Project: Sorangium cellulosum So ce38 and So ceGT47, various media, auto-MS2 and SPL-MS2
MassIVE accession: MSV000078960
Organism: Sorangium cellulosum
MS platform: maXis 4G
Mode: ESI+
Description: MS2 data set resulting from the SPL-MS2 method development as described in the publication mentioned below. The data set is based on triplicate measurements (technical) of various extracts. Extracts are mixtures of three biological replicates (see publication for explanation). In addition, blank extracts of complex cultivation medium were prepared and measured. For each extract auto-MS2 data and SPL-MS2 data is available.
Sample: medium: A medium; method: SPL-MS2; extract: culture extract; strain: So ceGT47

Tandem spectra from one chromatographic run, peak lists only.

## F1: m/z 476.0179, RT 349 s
# Intense (50-100%)
249.1578
# Moderate (15-50%)
227.1756
# Faint (0-15%)
167.1188, 185.1631, 213.1584, 228.1780, 249.0334, 250.1606, 252.1339, 254.1488, 279.1329, 323.2050, 351.2030, 352.2036

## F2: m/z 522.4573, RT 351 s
# Intense (50-100%)
214.0975, 319.1104, 345.1707
# Moderate (15-50%)
159.0918, 170.0604, 199.0866, 215.1010, 228.1127, 283.1221, 320.1141, 328.1446, 336.1372, 346.1206, 346.1739, 356.1382, 373.1638, 376.1299
# Faint (0-15%)
169.0767, 187.0862, 213.1009, 227.0836, 271.1248, 273.1373, 300.1476, 329.1464, 337.1386, 357.1440, 374.1673

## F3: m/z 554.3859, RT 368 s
# Intense (50-100%)
221.1288, 227.1140
# Moderate (15-50%)
176.1067, 187.1452, 197.1281, 215.1392, 231.1128, 243.1338, 249.1232, 267.1079, 277.1185, 338.1445, 344.1846, 356.1554, 390.2029, 469.2390
# Faint (0-15%)
183.1494, 186.0907, 211.1439, 221.1044, 222.1316, 228.1174, 239.1138, 249.0983, 250.1263, 349.7233, 357.1584, 380.1911

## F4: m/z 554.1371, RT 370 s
# Intense (50-100%)
221.1283, 227.1139, 249.1230
# Moderate (15-50%)
176.1069, 187.1445, 215.1389, 231.1135, 243.1335, 267.1082, 277.1176, 344.1938, 356.1560, 390.2028, 469.2387
# Faint (0-15%)
197.1291, 222.1316, 228.1160, 232.1162, 233.1647, 249.0977, 338.1468, 357.1582, 372.1899, 380.1908, 391.2034, 491.2483, 514.2805, 527.2604

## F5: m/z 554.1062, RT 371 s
# Intense (50-100%)
221.1284, 227.1139
# Moderate (15-50%)
176.1072, 213.1595, 215.1391, 231.1123, 243.1354, 249.0969, 249.1233, 250.1259, 338.1447, 344.1868, 356.1563, 390.2007
# Faint (0-15%)
187.1444, 197.1279, 221.1045, 222.1317, 228.1135, 233.1646, 261.1579, 267.1080, 277.1179, 345.1847, 469.2427, 489.2943, 503.2845, 514.2828

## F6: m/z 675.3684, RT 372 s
# Intense (50-100%)
300.1917
# Moderate (15-50%)
301.1948, 447.2589
# Faint (0-15%)
169.0970, 203.1403, 229.1169, 235.1058, 245.1282, 282.1796, 316.1671, 376.1845, 397.2051, 473.2340, 527.8207, 544.2734, 585.6445, 585.8449, 611.3336, 631.1722, 631.3458, 631.5073, 652.3632, 653.3502, 662.1159, 666.0254, 666.3653, 666.7035, 675.3688

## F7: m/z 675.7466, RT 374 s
# Intense (50-100%)
300.1920
# Moderate (15-50%)
447.2594
# Faint (0-15%)
169.0973, 201.1232, 203.1395, 229.1184, 245.1284, 282.1811, 301.1944, 302.1976, 316.1653, 358.1755, 360.1530, 376.1855, 388.1503, 448.2628, 473.2393, 516.2794, 544.2752, 666.0316, 666.3608

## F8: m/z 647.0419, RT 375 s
# Intense (50-100%)
247.1443, 360.2277
# Moderate (15-50%)
219.1493, 227.1763, 244.1296, 248.1472, 361.2305, 473.3118
# Faint (0-15%)
175.1073, 199.1811, 213.1604, 220.1522, 245.1318, 269.1738, 288.1920, 300.1903, 315.2066, 326.2442, 346.2112, 401.2740, 425.3118, 445.3164, 446.3175, 459.2938, 474.3141, 544.3836, 572.3786, 573.2492

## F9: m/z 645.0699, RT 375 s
# Intense (50-100%)
244.1293, 247.1443, 360.2279
# Moderate (15-50%)
219.1495, 227.1755, 248.1473, 473.3109
# Faint (0-15%)
169.0975, 175.1080, 199.1812, 213.1596, 220.1534, 245.1327, 261.1602, 288.1908, 315.2055, 326.2435, 346.2137, 357.2126, 361.2302, 401.2759, 445.3167, 459.2958, 460.1642, 474.3137, 572.3776, 573.2484, 574.2545

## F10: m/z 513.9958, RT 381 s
# Intense (50-100%)
188.0710, 199.1807, 205.0972, 227.1758, 256.1290, 298.2124, 355.1975
# Moderate (15-50%)
206.1004, 238.1190, 258.1431, 276.1340, 327.2020, 426.2349
# Faint (0-15%)
199.1083, 228.1780, 230.1293, 273.1562, 277.1383, 299.2166, 323.2103, 327.1662, 329.1818, 337.1869, 341.2168, 356.1984, 369.2861, 397.2801, 427.2357

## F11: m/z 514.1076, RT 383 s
# Intense (50-100%)
188.0712, 199.1809, 205.0973, 227.1753, 256.1292, 276.1339, 298.2123, 327.2021, 355.1969
# Moderate (15-50%)
228.1785, 238.1184, 299.2151, 327.1668, 356.2014, 369.2845, 397.2799, 398.2379, 426.2334, 427.2358
# Faint (0-15%)
189.0735, 199.1078, 206.1004, 257.1323, 258.1450, 277.1373, 289.1865, 328.2058, 408.2212

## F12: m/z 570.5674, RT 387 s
# Intense (50-100%)
184.0734
# Moderate (15-50%)
412.2073, 452.2379, 534.3181, 535.3221, 552.3276, 553.3336
# Faint (0-15%)
183.1490, 211.1443, 258.1115, 283.0612, 295.0620, 342.2356, 413.2083, 434.2338, 453.2447, 516.3041, 517.3082, 551.3220

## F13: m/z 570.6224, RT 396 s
# Intense (50-100%)
227.1757, 326.2434
# Moderate (15-50%)
185.1658, 199.1815, 213.1597, 228.1781, 245.1860, 271.0593
# Faint (0-15%)
184.0745, 186.1663, 200.1850, 211.1461, 214.1270, 214.1637, 246.1880, 272.0639, 281.2223, 283.0584, 295.0589, 327.2469, 342.2357, 344.2533, 389.2386, 411.3308, 439.3271, 440.3295, 534.3181

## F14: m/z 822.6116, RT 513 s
# Intense (50-100%)
236.1099, 293.0978, 293.1310, 585.2209
# Moderate (15-50%)
294.1340, 311.1075, 380.1619, 567.2103, 568.2130, 586.2226
# Faint (0-15%)
170.0465, 188.0565, 237.1142, 275.0874, 294.1015, 295.1303, 332.1083, 381.1656, 398.1739, 399.1749, 506.1963, 512.1702, 530.1832, 569.2158, 587.2207, 603.2321, 604.2358, 643.0021

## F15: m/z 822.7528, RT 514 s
# Intense (50-100%)
236.1102, 293.0975, 293.1313, 585.2204
# Moderate (15-50%)
294.1001, 294.1339, 311.1084, 380.1631, 567.2115, 586.2239
# Faint (0-15%)
188.0560, 237.1136, 238.1080, 275.0850, 295.1285, 312.1114, 332.1087, 381.1673, 398.1726, 399.1764, 506.1916, 512.1703, 530.1801, 568.2142, 569.2101, 587.2228, 603.2302, 604.2348

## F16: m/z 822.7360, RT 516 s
# Intense (50-100%)
236.1102, 293.0976, 293.1313, 585.2208
# Moderate (15-50%)
311.1077, 380.1630, 567.2101, 586.2245
# Faint (0-15%)
188.0559, 232.0830, 237.1128, 238.1057, 275.0874, 294.1003, 294.1346, 295.1301, 332.1065, 381.1658, 398.1727, 506.1956, 512.1714, 524.2067, 530.1807, 549.1975, 568.2133, 569.2118, 587.2219, 603.2309

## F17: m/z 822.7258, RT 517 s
# Intense (50-100%)
236.1099, 293.0985, 293.1314, 585.2208
# Moderate (15-50%)
294.1013, 294.1351, 311.1087, 380.1630, 398.1737, 567.2101, 586.2261
# Faint (0-15%)
188.0560, 237.1122, 238.1070, 332.1091, 506.1912, 512.1711, 524.2051, 530.1812, 567.7839, 568.2141, 569.2113, 587.2170, 603.2347, 664.3759, 671.3154, 779.8961, 804.2966

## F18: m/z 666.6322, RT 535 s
# Intense (50-100%)
250.1259
# Moderate (15-50%)
278.1195, 498.2297, 516.2394, 594.3237, 612.3325, 630.3436, 631.3467, 648.3547, 649.3597
# Faint (0-15%)
251.1302, 266.1211, 268.1360, 279.1249, 296.1299, 353.2297, 372.2008, 384.1986, 454.2376, 460.2127, 517.2423, 550.2972, 576.3155, 577.3141, 613.3362, 614.5426, 642.3610, 650.3540

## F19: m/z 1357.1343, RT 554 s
# Intense (50-100%)
423.3610, 441.3716
# Moderate (15-50%)
339.0919, 424.3651, 442.3743, 599.3924, 617.4046, 635.4133, 959.5214
# Faint (0-15%)
163.0607, 233.1905, 293.1310, 321.0811, 325.1119, 383.3303, 398.1744, 405.3510, 443.3770, 459.3816, 460.3836, 501.1431, 581.3817, 600.3941, 618.4076, 636.4146, 797.4648, 960.5241, 961.5292

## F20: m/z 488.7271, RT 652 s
# Intense (50-100%)
146.0822, 470.3262
# Moderate (15-50%)
185.1323, 188.0917, 346.2365, 364.2483, 374.2314, 382.3104, 392.2430, 452.3156, 453.3203, 471.3293
# Faint (0-15%)
170.0820, 177.1266, 187.1104, 187.1532, 196.0951, 209.0969, 209.1320, 211.1492, 213.1617, 233.1165, 233.1537, 256.1538, 325.1803, 365.2496, 375.2354, 454.3242

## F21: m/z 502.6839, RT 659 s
# Intense (50-100%)
160.0974, 378.2631
# Moderate (15-50%)
202.1078, 379.2676, 406.2580, 484.3401
# Faint (0-15%)
147.1179, 156.1022, 161.0996, 163.1112, 185.1330, 187.1494, 195.1180, 197.1333, 205.1589, 207.1011, 215.1443, 237.1651, 255.1394, 270.1695, 273.1482, 308.1823, 336.2166, 344.1911, 350.2304, 360.2507, 407.2627, 485.3462

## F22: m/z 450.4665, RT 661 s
# Intense (50-100%)
309.2426
# Moderate (15-50%)
278.2474, 310.2449
# Faint (0-15%)
175.1471, 216.0626, 235.2075, 279.2512, 311.2487

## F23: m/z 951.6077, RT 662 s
# Intense (50-100%)
502.3513, 503.3540
# Faint (0-15%)
378.2639, 406.2591, 504.3594

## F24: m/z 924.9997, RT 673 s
# Intense (50-100%)
476.3367, 516.3680
# Moderate (15-50%)
458.3253, 459.3310, 477.3402, 517.3715
# Faint (0-15%)
396.3235, 440.3125, 441.2961, 524.2906, 620.3249, 704.3954, 785.4260, 882.8170

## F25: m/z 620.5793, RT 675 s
# Intense (50-100%)
516.3679
# Moderate (15-50%)
250.1263, 278.1207, 354.1875, 372.1986, 517.3719, 566.2925, 584.3027, 585.3073, 602.3129, 603.3148
# Faint (0-15%)
251.1279, 266.1200, 267.1275, 268.1392, 296.1349, 373.2023, 382.1832, 384.1984, 396.1978, 414.2085, 418.2012, 442.2022, 476.3372, 518.3738, 548.2789, 567.2931, 604.3210

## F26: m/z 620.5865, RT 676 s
# Intense (50-100%)
516.3688
# Moderate (15-50%)
250.1261, 517.3707, 566.2906, 584.3019, 585.3054, 602.3132, 603.3168
# Faint (0-15%)
195.1016, 251.1311, 266.1216, 268.1360, 278.1201, 279.1235, 296.1310, 354.1885, 372.1980, 396.1984, 400.1953, 414.2081, 430.2047, 442.2037, 454.2405, 518.3715, 549.2891, 567.2953, 573.6974, 604.3157

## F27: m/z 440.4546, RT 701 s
# Intense (50-100%)
299.2579
# Moderate (15-50%)
300.2611
# Faint (0-15%)
225.2212, 243.2330, 268.2636, 269.2653

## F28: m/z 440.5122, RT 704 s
# Intense (50-100%)
299.2581
# Moderate (15-50%)
300.2618
# Faint (0-15%)
243.2318, 268.2633

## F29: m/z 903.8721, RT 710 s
# Intense (50-100%)
311.2576, 452.2764
# Moderate (15-50%)
434.2650, 453.2800
# Faint (0-15%)
216.0636, 280.2643, 312.2621, 313.2619, 391.2238, 435.2674, 454.2818

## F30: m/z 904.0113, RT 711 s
# Intense (50-100%)
311.2580, 452.2766
# Moderate (15-50%)
434.2652, 453.2793
# Faint (0-15%)
216.0640, 280.2646, 312.2614, 313.2656, 391.2229, 392.2253, 435.2696, 454.2808

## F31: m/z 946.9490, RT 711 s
# Intense (50-100%)
311.2580, 452.2765
# Moderate (15-50%)
434.2653, 453.2788
# Faint (0-15%)
216.0632, 253.1297, 280.2650, 312.2626, 313.2625, 391.2259, 435.2700, 454.2803, 474.2583

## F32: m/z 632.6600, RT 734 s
# Intense (50-100%)
250.1266
# Moderate (15-50%)
278.1209, 442.2051, 460.2143, 596.3398
# Faint (0-15%)
222.0947, 249.1177, 251.1306, 252.1223, 279.1240, 296.1321, 320.1323, 352.1721, 396.1966, 406.1819, 414.2088, 424.1929, 443.2062, 461.2177, 542.3080, 560.3182, 561.3218, 578.3285, 579.3339, 597.3422, 598.3418, 614.3508, 615.3521

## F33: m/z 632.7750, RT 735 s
# Intense (50-100%)
250.1266
# Moderate (15-50%)
251.1289, 278.1208, 442.2034, 596.3400, 614.3494
# Faint (0-15%)
222.0945, 252.1242, 276.1419, 279.1241, 296.1314, 354.1862, 384.1978, 396.1992, 414.2088, 424.1925, 443.2082, 460.2132, 461.2164, 478.2267, 542.3069, 560.3176, 561.3221, 578.3300, 579.3311, 597.3439, 598.3426, 615.3532

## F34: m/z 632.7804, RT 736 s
# Intense (50-100%)
250.1266
# Moderate (15-50%)
251.1300, 278.1208, 442.2041, 460.2148, 578.3290, 596.3385, 614.3495
# Faint (0-15%)
222.0950, 249.1173, 252.1225, 279.1235, 296.1316, 354.1877, 382.1823, 396.1978, 414.2098, 424.1924, 443.2071, 444.2021, 461.2193, 478.2238, 542.3075, 560.3176, 561.3231, 579.3321, 597.3429, 615.3533

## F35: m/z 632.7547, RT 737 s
# Intense (50-100%)
250.1263
# Moderate (15-50%)
278.1215, 442.2043, 596.3387, 614.3492
# Faint (0-15%)
222.0948, 249.1185, 251.1293, 252.1247, 276.1413, 279.1250, 296.1325, 304.1379, 320.1324, 382.1834, 396.1985, 414.2091, 424.1938, 443.2080, 460.2145, 461.2157, 478.2238, 560.3175, 561.3212, 578.3283, 579.3315, 597.3417, 615.3522

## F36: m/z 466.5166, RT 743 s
# Intense (50-100%)
325.2732
# Moderate (15-50%)
326.2764
# Faint (0-15%)
251.2374, 272.1265, 294.2791, 295.2787, 405.2339

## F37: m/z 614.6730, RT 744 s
# Intense (50-100%)
478.2922
# Moderate (15-50%)
250.1267, 479.2957
# Faint (0-15%)
251.1288, 268.1333, 278.1207, 287.1293, 296.1313, 337.2729, 354.1879, 372.1965, 396.1991, 414.2079, 442.2035, 460.2122, 466.2924, 480.2933, 520.3398, 560.3189, 578.3278, 579.3338, 596.3374, 597.3387

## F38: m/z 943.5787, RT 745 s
# Intense (50-100%)
466.2911, 478.2911
# Moderate (15-50%)
325.2729, 326.2764, 337.2736, 448.2807, 467.2967, 479.2964
# Faint (0-15%)
263.2372, 294.2757, 306.2769, 338.2780, 417.2393, 449.2856, 460.2815, 461.2855, 468.2950, 480.3006, 520.3375

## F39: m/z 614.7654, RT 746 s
# Intense (50-100%)
250.1261
# Moderate (15-50%)
251.1291, 278.1209, 372.1983, 460.2141, 478.2927, 578.3284, 596.3388
# Faint (0-15%)
252.1235, 266.1201, 268.1367, 279.1254, 287.1333, 296.1308, 354.1896, 358.1847, 373.2025, 384.1982, 396.1994, 414.2106, 442.2041, 472.2490, 520.3362, 521.3425, 542.3044, 560.3168, 579.3330, 597.3422

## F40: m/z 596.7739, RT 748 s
# Intense (50-100%)
250.1262, 337.2725, 520.3395
# Moderate (15-50%)
251.1295, 278.1193, 338.2773, 354.1865, 372.1993, 521.3417, 578.3296
# Faint (0-15%)
353.1821, 355.1924, 442.2062, 447.7149, 460.2116, 478.2936, 522.3432, 560.3191, 561.3193, 562.0664, 579.3326

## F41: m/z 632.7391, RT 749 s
# Intense (50-100%)
250.1268
# Moderate (15-50%)
278.1213, 460.2143, 578.3293, 596.3404, 614.3510
# Faint (0-15%)
251.1292, 252.1229, 266.1212, 268.1364, 279.1234, 296.1313, 354.1884, 372.1983, 384.1982, 396.1983, 414.2088, 424.1931, 442.2038, 443.2061, 461.2171, 472.2500, 560.3183, 579.3322, 597.3424, 598.3424, 615.3533, 616.3525

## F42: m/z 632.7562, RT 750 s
# Intense (50-100%)
250.1266
# Moderate (15-50%)
278.1208, 460.2147, 578.3284, 596.3397, 614.3498
# Faint (0-15%)
165.1287, 251.1295, 252.1236, 266.1212, 268.1363, 279.1243, 296.1313, 354.1878, 372.1978, 382.1830, 396.1997, 414.2088, 424.1927, 442.2043, 461.2170, 560.3179, 561.3195, 579.3312, 597.3422, 598.3420, 615.3533, 616.3516

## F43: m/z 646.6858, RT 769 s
# Intense (50-100%)
250.1263
# Moderate (15-50%)
278.1204, 386.2138, 474.2295, 592.3452, 610.3534, 628.3638
# Faint (0-15%)
251.1288, 252.1216, 266.1227, 267.1252, 268.1364, 296.1315, 368.2050, 396.1993, 398.2157, 410.2141, 416.2236, 428.2261, 438.2071, 446.2384, 456.2188, 468.2542, 475.2310, 574.3322, 593.3473, 611.3583, 629.3675

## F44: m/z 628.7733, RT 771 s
# Intense (50-100%)
250.1257
# Moderate (15-50%)
251.1286, 278.1208, 474.2293, 592.3466, 610.3552, 611.3579
# Faint (0-15%)
165.1274, 222.1317, 248.1097, 249.1190, 266.1203, 349.2350, 386.2136, 398.2130, 410.2139, 438.2104, 446.2327, 456.1399, 456.2199, 468.2612, 475.2356, 501.3167, 574.3309, 578.3287, 593.3459, 596.3370, 614.3494

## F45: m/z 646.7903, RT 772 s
# Intense (50-100%)
250.1263
# Moderate (15-50%)
251.1289, 278.1209, 474.2298, 592.3439, 610.3547, 611.3580, 628.3646
# Faint (0-15%)
252.1234, 266.1212, 267.1278, 268.1364, 300.1417, 368.2028, 372.1974, 386.2128, 396.1994, 398.2130, 410.2136, 428.2233, 456.2200, 468.2565, 475.2332, 486.2666, 504.2765, 574.3339, 593.3466, 629.3687

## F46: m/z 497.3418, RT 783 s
# Intense (50-100%)
184.0738
# Moderate (15-50%)
313.2746, 478.3287, 497.3431
# Faint (0-15%)
166.0637, 185.0768, 186.0778, 258.1108, 314.2775, 320.0924, 401.1946, 419.2492, 475.3027, 479.3334, 480.3102

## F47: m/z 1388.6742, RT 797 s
# Intense (50-100%)
439.2832, 457.2944, 913.5820
# Moderate (15-50%)
193.1594, 247.1332, 325.1792, 343.1900, 361.1997, 421.2730, 440.2865, 455.2791, 458.2964, 895.5704, 896.5760, 914.5835, 931.5928, 932.5951
# Faint (0-15%)
191.1084, 287.1642, 305.1748, 315.1926, 353.2097, 475.3027, 671.3771, 817.4864, 818.4901, 877.5542, 915.5903

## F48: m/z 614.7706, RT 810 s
# Intense (50-100%)
250.1259, 596.3391
# Moderate (15-50%)
251.1287, 268.1355, 278.1208, 442.2030, 460.2133, 578.3287, 597.3419
# Faint (0-15%)
189.1292, 252.1245, 266.1197, 267.1303, 269.1386, 280.1141, 296.1323, 311.2014, 354.1885, 414.2062, 430.2017, 443.2078, 461.2182, 462.2154, 522.3558, 542.3087, 560.3156, 579.3315, 598.3414

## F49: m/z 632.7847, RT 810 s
# Intense (50-100%)
250.1265, 596.3394
# Moderate (15-50%)
251.1292, 268.1367, 278.1209, 442.2037, 460.2143, 597.3423, 614.3499
# Faint (0-15%)
252.1228, 266.1208, 267.1270, 269.1392, 279.1239, 296.1305, 354.1881, 372.1976, 384.1990, 414.2076, 430.2043, 443.2064, 461.2170, 462.2149, 560.3171, 578.3287, 579.3307, 598.3408, 615.3523

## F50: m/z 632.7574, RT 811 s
# Intense (50-100%)
250.1266, 596.3398
# Moderate (15-50%)
268.1369, 278.1210, 442.2038, 460.2147, 597.3423, 614.3498
# Faint (0-15%)
251.1293, 252.1224, 266.1205, 267.1278, 269.1400, 279.1239, 296.1317, 354.1880, 372.1984, 384.1982, 396.1983, 414.2078, 443.2062, 461.2169, 560.3170, 578.3285, 579.3315, 598.3416, 615.3529, 616.3512

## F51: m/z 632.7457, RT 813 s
# Intense (50-100%)
250.1264, 596.3400
# Moderate (15-50%)
268.1366, 278.1209, 442.2037, 460.2147, 597.3422, 614.3502
# Faint (0-15%)
251.1294, 252.1226, 266.1207, 267.1271, 269.1400, 279.1238, 296.1309, 354.1884, 372.1979, 384.1979, 414.2082, 443.2060, 461.2170, 462.2152, 560.3160, 578.3279, 579.3307, 598.3411, 615.3528, 616.3508
